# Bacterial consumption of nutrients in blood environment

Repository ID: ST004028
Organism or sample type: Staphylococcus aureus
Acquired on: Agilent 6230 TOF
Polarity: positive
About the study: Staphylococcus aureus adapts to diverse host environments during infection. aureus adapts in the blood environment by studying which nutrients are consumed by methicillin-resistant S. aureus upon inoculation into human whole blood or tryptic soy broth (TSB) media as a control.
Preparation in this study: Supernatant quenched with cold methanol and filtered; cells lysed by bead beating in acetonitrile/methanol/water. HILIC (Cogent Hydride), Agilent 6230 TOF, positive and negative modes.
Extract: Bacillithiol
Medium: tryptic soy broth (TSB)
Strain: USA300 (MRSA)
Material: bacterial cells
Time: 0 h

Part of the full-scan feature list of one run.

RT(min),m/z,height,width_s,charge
12.12,365.175,1.1e4,44,-
12.12,429.322,9.5e3,12,-
12.12,198.158,9.4e3,11,-
12.12,336.320,7.7e3,195,-
12.12,260.169,7.4e3,10,-
12.14,295.209,1.6e4,219,-
12.14,293.166,1.4e4,8,-
12.14,384.360,1.2e4,14,-
12.14,279.159,1.1e4,24,-
12.14,200.177,8.9e3,23,-
12.16,210.122,3.4e4,8,-
12.16,305.224,1.2e4,8,-
12.16,55.029,9.7e3,106,-
12.16,255.117,7.7e3,16,-
12.16,161.128,7.6e3,8,-
12.17,250.182,2.1e4,59,-
12.17,339.206,9.3e3,7,-
12.17,251.180,9.2e3,6,-
12.17,416.050,8.8e3,47,-
12.17,57.025,7.6e3,115,-
12.19,278.215,3.2e4,181,-
12.19,183.087,1.2e4,17,-
12.19,195.120,1.1e4,15,-
12.19,378.200,1.1e4,20,-
12.19,265.114,9.7e3,11,-
12.21,108.079,3.4e4,143,-
12.21,142.129,2.3e4,7,-
12.21,293.162,1.4e4,12,-
12.21,182.135,1.3e4,14,-
12.21,279.214,8.8e3,57,-
12.22,103.128,1.9e4,150,-
12.22,166.098,1.6e4,48,-
12.22,72.991,1.5e4,9,-
12.22,239.120,1.4e4,13,-
12.22,251.127,1.1e4,42,-
12.22,357.328,7.9e3,5,-
12.22,349.184,7.7e3,4,-
12.24,115.084,1.9e4,5,-
12.24,95.502,1.4e4,8,-
12.24,77.504,8.7e3,6,-
12.24,131.962,8.6e3,33,-
12.24,426.220,7.5e3,12,-
12.26,109.523,3.5e4,8,-
12.26,93.504,3.5e4,9,-
12.26,74.528,2.8e4,19,-
12.26,141.960,2.8e4,9,-
12.26,76.528,2.3e4,20,-
12.26,89.009,2.2e4,9,-
12.26,192.980,2.2e4,8,-
12.26,118.030,1.9e4,9,-
12.26,116.015,1.9e4,8,-
12.26,94.502,1.8e4,8,-
12.26,149.954,1.6e4,8,-
12.26,221.121,1.3e4,77,-
12.26,67.522,1.2e4,20,-
12.26,97.517,1.1e4,7,-
12.26,151.951,9.2e3,6,-
12.26,62.060,8.7e3,179,-
12.26,273.165,8.2e3,15,-
12.26,66.019,8.1e3,10,-
12.26,178.669,6.9e3,7,-
12.27,84.535,3.1e4,22,-
12.27,112.557,2.9e4,6,-
12.27,70.532,2.8e4,25,-
12.27,85.033,2.5e4,13,-
12.27,192.062,2.3e4,29,-
12.27,353.126,2.3e4,14,-
12.27,114.558,2.1e4,21,-
12.27,68.996,1.9e4,11,-
12.27,376.318,1.7e4,12,2
12.27,240.031,1.2e4,8,-
12.27,68.020,1.2e4,23,-
12.27,181.991,1.2e4,6,-
12.27,321.981,1.1e4,4,-
12.27,199.082,9.8e3,7,-
12.27,297.059,9.1e3,11,-
12.27,140.966,8.6e3,4,-
12.27,62.523,8.5e3,24,-
12.29,233.113,2.7e4,18,-
12.29,170.061,2.6e4,19,-
12.29,74.032,2.5e4,18,-
12.29,329.965,2.1e4,7,-
12.29,282.037,2.1e4,15,-
12.29,337.959,1.3e4,4,-
12.29,199.011,1.3e4,5,-
12.29,126.566,1.1e4,35,-
12.29,219.115,1.1e4,18,-
12.29,387.999,1.0e4,27,-
12.29,294.013,1.0e4,6,-
12.29,284.042,9.4e3,5,-
12.29,251.186,9.3e3,9,-
12.29,77.510,8.2e3,39,-
12.29,283.036,8.1e3,16,-
12.31,362.303,2.9e4,10,2
12.31,197.078,2.7e4,17,-
12.31,217.101,2.3e4,23,-
12.31,301.058,1.9e4,8,-
12.31,409.191,1.8e4,12,-
12.31,257.036,1.4e4,5,-
12.31,105.996,1.3e4,26,-
12.31,135.100,1.1e4,16,-
12.31,136.014,1.1e4,25,-
12.31,328.969,1.1e4,6,-
12.31,339.210,7.9e3,38,-
12.31,174.073,7.8e3,8,-
12.31,723.588,7.7e3,16,-
12.32,129.025,2.9e4,52,-
12.32,228.012,2.3e4,12,-
12.32,186.986,2.1e4,13,-
12.32,132.069,2.0e4,8,-
12.32,132.534,1.9e4,12,-
12.32,135.070,1.3e4,8,-
12.32,53.016,1.1e4,14,-
12.32,172.115,1.1e4,10,-
12.32,375.087,1.1e4,4,-
12.34,155.528,3.2e4,23,-
12.34,371.330,2.3e4,9,-
12.34,176.552,2.2e4,12,-
12.34,126.506,1.8e4,26,-
12.34,135.514,1.4e4,25,-
12.34,113.042,1.4e4,13,-
12.34,143.960,1.4e4,13,-
12.34,280.186,8.2e3,9,-
12.34,218.074,7.6e3,8,-
12.34,286.017,7.2e3,16,-
12.36,316.027,2.7e4,29,-
12.36,194.058,1.5e4,24,-
12.36,92.992,1.2e4,48,-
12.37,185.553,2.0e4,17,-
12.37,281.000,1.2e4,19,-
12.37,277.105,1.2e4,7,-
12.37,375.081,1.1e4,4,-
12.37,196.553,9.3e3,20,-
12.37,265.031,9.2e3,22,-
12.37,133.556,8.6e3,8,-
12.37,239.971,7.7e3,14,-
12.39,256.986,3.4e4,13,-
12.39,317.036,3.2e4,26,-
12.39,167.534,2.5e4,26,-
12.39,179.539,2.0e4,34,-
12.39,303.029,2.0e4,27,-
12.39,193.556,1.9e4,25,-
12.39,185.556,1.7e4,10,-
12.39,373.066,1.6e4,25,-
12.39,213.566,1.5e4,24,-
12.39,222.073,1.3e4,14,-
12.39,356.054,1.2e4,19,-
12.39,219.059,1.1e4,121,-
12.39,171.094,8.8e3,7,-
12.39,198.122,8.3e3,11,-
12.39,267.109,8.2e3,6,-
12.39,198.943,8.1e3,20,-
12.41,149.073,3.5e4,27,-
12.41,246.071,3.2e4,35,-
12.41,183.612,1.8e4,8,-
12.41,115.081,1.7e4,10,-
12.41,319.019,1.3e4,8,-
12.41,293.167,1.1e4,11,-
12.41,355.016,1.0e4,20,-
12.41,361.064,9.6e3,7,-
12.41,150.517,9.6e3,29,-
12.41,444.984,9.4e3,24,-
12.41,366.216,7.9e3,4,-
12.41,87.529,7.5e3,13,-
12.41,153.072,6.9e3,14,-
12.41,358.062,6.9e3,9,-
12.42,116.053,3.5e4,29,-
12.42,188.052,2.3e4,23,-
12.42,147.560,2.2e4,35,-
12.42,257.520,2.1e4,20,-
12.42,147.003,2.1e4,5,-
12.42,283.101,1.8e4,45,-
12.42,288.114,1.3e4,29,-
12.42,177.089,1.2e4,21,-
12.42,276.089,1.1e4,15,-
12.42,301.998,1.1e4,22,-
12.42,318.023,9.8e3,26,-
12.42,319.145,9.7e3,31,-
12.42,249.528,9.3e3,12,-
12.42,256.095,8.6e3,25,-
12.42,269.525,8.6e3,17,-
12.42,443.949,7.7e3,13,-
12.42,339.036,7.1e3,13,-
12.42,161.015,6.9e3,10,-
12.44,157.021,2.3e4,54,-
12.44,272.086,2.2e4,46,-
12.44,189.052,1.7e4,24,-
12.44,278.033,1.7e4,43,-
12.44,252.019,1.5e4,56,-
12.44,310.058,1.4e4,14,-
12.44,286.540,1.4e4,21,-
12.44,327.077,1.3e4,17,-
12.44,121.556,1.3e4,49,-
12.44,160.077,1.2e4,27,-
12.44,149.575,1.1e4,119,-
12.44,360.031,1.1e4,21,-
12.44,391.065,9.0e3,14,-
12.44,244.519,8.1e3,9,-
12.44,290.115,8.0e3,22,-
12.44,162.524,7.9e3,22,-
12.44,263.181,7.6e3,8,-
12.46,214.921,2.9e4,23,-
12.46,79.027,2.7e4,53,-
12.46,56.976,2.5e4,49,-
12.46,204.545,2.5e4,24,-
12.46,159.015,2.1e4,17,-
12.46,130.003,2.1e4,29,-
12.46,237.009,2.0e4,41,-
12.46,296.977,1.8e4,16,-
12.46,177.046,1.5e4,23,-
12.46,208.560,1.2e4,29,-
12.46,163.577,1.2e4,31,-
12.46,194.989,9.4e3,10,-
12.46,239.116,9.2e3,11,-
12.46,305.140,8.6e3,13,-
12.46,276.989,7.7e3,4,-
12.46,322.499,7.4e3,12,-
12.47,175.523,3.4e4,24,-
12.47,317.131,3.2e4,43,-
12.47,134.495,2.9e4,25,-
12.47,389.047,2.6e4,27,-
12.47,288.683,2.6e4,7,-
12.47,300.114,2.3e4,31,-
12.47,576.354,2.1e4,8,-
12.47,112.550,2.1e4,31,-
12.47,372.031,2.1e4,27,-
12.47,249.010,1.8e4,24,-
12.47,155.010,1.6e4,16,-
12.47,113.981,1.5e4,25,-
12.47,196.037,1.5e4,15,-
12.47,207.988,1.4e4,19,-
12.47,319.015,1.4e4,20,-
12.47,114.014,1.4e4,21,-
12.47,255.949,1.1e4,24,-
12.47,285.113,1.1e4,22,-
12.47,228.501,1.0e4,16,-
12.47,266.081,1.0e4,25,-
12.47,128.951,9.2e3,21,-
12.47,93.505,8.6e3,8,-
12.47,340.956,8.2e3,28,-
12.47,150.570,7.8e3,17,-
12.47,343.015,7.5e3,11,-
12.49,137.068,2.7e4,37,-
12.49,211.037,1.5e4,28,-
12.49,132.066,1.3e4,15,-
12.49,277.099,1.2e4,26,-
12.49,143.505,1.2e4,14,-
12.49,460.965,1.1e4,21,-
12.49,347.009,8.6e3,8,-
12.49,236.011,7.3e3,6,-
12.51,266.027,1.7e4,24,-
12.51,302.131,1.1e4,31,-
12.51,190.985,1.0e4,5,-
12.51,270.039,8.2e3,17,-
12.51,144.564,7.6e3,20,-
12.52,196.183,2.1e4,6,-
12.52,69.983,1.5e4,50,-
12.52,377.048,9.3e3,8,-
12.52,141.960,8.9e3,20,-
12.52,108.549,8.5e3,8,-
12.52,204.058,7.5e3,24,-
12.54,241.040,1.9e4,13,-
12.54,203.140,1.3e4,6,-
12.54,282.034,1.1e4,16,-
12.54,318.020,9.9e3,36,-
12.54,133.559,9.6e3,20,-
12.56,361.059,9.1e3,8,-
12.56,386.998,9.1e3,7,-
12.56,391.055,7.5e3,9,-
12.57,183.613,2.2e4,5,-
12.57,130.074,1.5e4,10,-
12.57,295.047,1.2e4,19,-
12.57,235.006,7.4e3,10,-
12.61,219.119,7.7e3,7,-
12.62,147.005,1.5e4,9,-
12.62,217.107,1.4e4,6,-
12.62,200.033,1.4e4,18,-
12.62,196.043,7.8e3,4,-
12.62,377.043,7.6e3,10,-
12.62,399.250,7.3e3,24,-
12.64,333.025,2.0e4,24,-
12.64,289.181,1.3e4,5,-
12.64,305.136,7.5e3,5,-
12.64,54.991,7.3e3,21,-
12.66,288.683,2.7e4,6,-
12.66,576.353,2.0e4,7,-
12.66,215.095,1.8e4,7,-
12.66,159.009,1.4e4,26,-
12.66,270.106,9.5e3,25,-
12.66,285.108,8.8e3,13,-
12.67,196.183,2.2e4,6,-
12.67,199.077,8.7e3,11,-
12.69,223.629,1.5e4,12,-
12.71,226.192,3.5e4,14,1
12.71,101.581,1.3e4,13,-
12.71,555.368,1.0e4,6,-
12.71,236.006,8.0e3,13,-
12.72,241.207,1.5e4,31,-
12.72,357.054,7.2e3,8,-
12.72,517.252,6.9e3,12,-
12.76,157.170,2.5e4,6,-
12.76,258.184,1.1e4,15,-
12.76,237.214,1.1e4,10,-
12.76,152.949,7.9e3,38,-
12.77,250.102,7.5e3,5,-
12.77,172.142,7.1e3,5,-
12.79,267.220,7.6e3,10,-
12.79,235.168,7.0e3,9,-
12.79,279.000,6.9e3,13,-
12.81,263.179,2.5e4,12,2
12.81,89.103,2.3e4,8,-
12.82,340.049,1.0e4,24,-
12.82,223.201,1.0e4,18,-
12.82,241.202,8.1e3,4,-
12.84,422.984,7.6e3,24,-
12.84,355.043,7.0e3,7,-
12.86,235.010,1.5e4,27,-
12.86,233.971,1.3e4,28,-
12.86,357.058,7.7e3,18,-
12.87,174.161,3.5e4,10,-
12.87,335.035,3.1e4,46,-
12.87,182.073,2.5e4,12,-
12.87,367.068,1.8e4,33,-
12.87,209.183,1.7e4,14,-
12.87,285.029,1.4e4,18,-
12.87,203.097,1.3e4,6,-
12.87,303.036,9.0e3,22,-
12.87,371.076,7.9e3,25,-
12.89,278.205,2.8e4,6,-
12.89,276.996,2.0e4,32,-
12.89,237.090,1.7e4,14,-
12.89,295.038,1.5e4,17,-
12.89,196.076,1.4e4,20,-
12.89,132.069,1.2e4,14,-
12.89,326.048,9.3e3,29,-
12.89,240.173,9.0e3,12,-
12.89,296.017,8.3e3,11,-
12.91,211.088,3.1e4,38,-
12.91,210.090,2.7e4,30,-
12.91,193.075,2.5e4,11,-
12.91,350.054,2.3e4,32,-
12.91,215.104,2.2e4,13,-
12.91,307.034,1.1e4,41,-
12.91,337.041,9.4e3,25,-
12.91,299.042,8.5e3,5,-
12.91,370.058,7.5e3,16,-
12.91,281.028,7.4e3,12,-
12.92,369.991,2.3e4,31,-
12.92,274.997,1.9e4,34,-
12.92,295.041,1.7e4,20,-
12.92,104.116,1.6e4,8,-
12.92,262.101,1.6e4,13,-
12.92,293.042,1.5e4,18,-
12.92,192.066,1.5e4,16,-
12.92,232.107,1.4e4,18,-
12.92,283.032,1.2e4,34,-
12.92,189.061,1.1e4,65,-
12.92,222.106,1.1e4,12,-
12.92,345.015,9.2e3,21,-
12.92,372.020,7.8e3,12,-
12.92,219.106,7.6e3,8,-
12.92,256.112,7.5e3,16,-
12.94,233.094,1.7e4,6,-
12.94,310.044,1.4e4,25,-
12.94,182.992,1.3e4,11,-
12.94,257.127,1.2e4,9,-
12.94,313.008,1.2e4,22,-
12.94,276.067,1.2e4,7,-
12.94,331.237,1.1e4,8,-
12.94,224.021,1.1e4,8,-
12.94,273.093,1.0e4,9,-
12.94,326.991,9.8e3,19,-
12.94,343.059,9.2e3,19,-
12.94,288.111,9.2e3,23,-
12.94,290.019,8.6e3,31,-
12.94,352.975,8.2e3,24,-
12.94,57.027,7.9e3,11,-
12.94,336.323,7.3e3,26,-
12.94,67.522,7.0e3,9,-
12.94,208.560,6.9e3,8,-
12.96,328.965,3.5e4,41,-
12.96,116.526,3.1e4,8,-
12.96,713.421,2.1e4,28,1
12.96,317.116,1.9e4,23,-
12.96,177.078,1.7e4,30,-
12.96,170.065,1.6e4,13,-
12.96,126.099,1.4e4,11,-
12.96,94.589,1.4e4,9,-
12.96,200.177,1.3e4,13,-
12.96,140.953,1.1e4,6,-
12.96,359.013,1.1e4,37,-
12.96,158.078,9.9e3,54,-
12.96,277.096,9.5e3,33,-
12.96,132.570,9.5e3,37,-
12.96,389.030,9.2e3,12,-
12.96,224.097,9.0e3,14,-
12.96,342.001,8.7e3,11,-
12.96,87.524,8.4e3,7,-
12.96,125.549,8.3e3,15,-
12.96,172.081,8.3e3,18,-
